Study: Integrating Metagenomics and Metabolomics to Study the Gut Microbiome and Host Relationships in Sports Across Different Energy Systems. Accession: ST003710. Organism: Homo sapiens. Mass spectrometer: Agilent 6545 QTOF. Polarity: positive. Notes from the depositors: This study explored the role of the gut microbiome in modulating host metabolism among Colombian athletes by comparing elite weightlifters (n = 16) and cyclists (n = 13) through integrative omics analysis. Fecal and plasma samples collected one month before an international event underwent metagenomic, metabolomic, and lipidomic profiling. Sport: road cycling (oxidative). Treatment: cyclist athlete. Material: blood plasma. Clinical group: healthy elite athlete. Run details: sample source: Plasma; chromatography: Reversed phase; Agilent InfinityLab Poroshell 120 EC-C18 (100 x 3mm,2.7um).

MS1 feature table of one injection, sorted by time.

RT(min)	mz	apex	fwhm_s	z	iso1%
15.18	707.538	1.6e3	6	-	-
15.18	826.571	1.6e3	8	-	-
15.18	764.522	1.5e3	6	-	-
15.20	825.484	7.9e3	24	1	56
15.20	600.478	2.4e3	4	-	-
15.20	825.516	2.2e3	17	-	-
15.20	239.149	1.8e3	9	-	-
15.20	864.485	1.8e3	11	-	-
15.20	844.580	1.4e3	14	-	-
15.20	496.385	1.4e3	11	-	-
15.21	59.049	3.1e3	109	-	-
15.21	177.112	1.9e3	76	-	-
15.21	944.455	1.9e3	25	-	-
15.21	420.320	1.8e3	25	-	-
15.21	102.092	1.7e3	23	-	-
15.21	352.340	1.6e3	14	-	-
15.23	716.557	5.1e3	11	-	-
15.23	85.942	4.5e3	107	-	-
15.23	716.519	2.1e3	10	-	-
15.23	700.525	1.7e3	29	-	-
15.23	804.656	1.6e3	10	-	-
15.23	485.355	1.5e3	8	-	-
15.23	890.500	1.5e3	13	-	-
15.23	855.583	1.4e3	43	-	-
15.23	889.524	1.4e3	10	-	-
15.25	928.479	4.2e3	116	-	-
15.25	496.422	3.7e3	12	-	-
15.25	615.459	2.2e3	26	-	-
15.25	872.555	1.7e3	29	-	-
15.25	791.623	1.5e3	5	-	-
15.26	743.540	2.6e3	23	-	-
15.26	741.565	2.3e3	7	-	-
15.26	447.405	2.0e3	15	-	-
15.26	298.380	1.6e3	111	-	-
15.26	403.359	1.5e3	7	-	-
15.26	536.165	1.4e3	16	-	-
15.26	865.484	1.3e3	6	-	-
15.28	718.585	4.4e3	46	1	54
15.28	672.528	3.9e3	6	-	-
15.28	80.940	3.3e3	8	-	-
